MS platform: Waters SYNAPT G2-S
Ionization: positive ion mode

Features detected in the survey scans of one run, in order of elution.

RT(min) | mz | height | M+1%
4.27 | 167.917 | 2.1e2 | -
4.27 | 135.044 | 1.2e2 | -
4.27 | 191.937 | 4.7e2 | -
4.27 | 194.939 | 3.9e2 | -
4.27 | 328.873 | 1.4e2 | -
4.27 | 605.273 | 1.2e2 | -
4.27 | 130.007 | 9.2e1 | -
4.28 | 151.921 | 2.4e2 | -
4.28 | 170.975 | 1.4e2 | -
4.28 | 254.896 | 1.3e2 | -
4.29 | 111.968 | 3.5e2 | -
4.29 | 190.933 | 2.7e2 | -
4.29 | 282.862 | 2.2e2 | -
4.29 | 179.062 | 1.1e2 | -
4.30 | 152.903 | 2.3e2 | -
4.30 | 134.941 | 2.2e2 | -
4.30 | 790.338 | 2.1e2 | -
4.30 | 187.126 | 1.1e2 | -
4.30 | 228.893 | 1.3e2 | -
4.31 | 171.149 | 4.4e2 | -
4.32 | 173.078 | 7.9e2 | -
4.32 | 194.119 | 6.1e2 | -
4.32 | 280.096 | 4.5e2 | -
4.32 | 141.002 | 2.8e2 | -
4.32 | 234.933 | 2.2e2 | -
4.32 | 624.132 | 1.9e2 | -
4.32 | 240.893 | 1.8e2 | -
4.32 | 90.976 | 1.2e2 | -
4.32 | 170.928 | 1.2e2 | -
4.32 | 275.890 | 1.1e2 | -
4.32 | 111.092 | 1.1e2 | -
4.32 | 269.917 | 8.5e1 | -
4.33 | 127.979 | 3.5e2 | -
4.33 | 195.930 | 2.1e2 | -
4.33 | 218.866 | 1.9e2 | -
4.33 | 269.871 | 2.5e2 | -
4.33 | 130.967 | 2.1e2 | -
4.33 | 145.954 | 1.8e2 | -
4.33 | 114.948 | 1.5e2 | -
4.34 | 114.966 | 2.5e2 | -
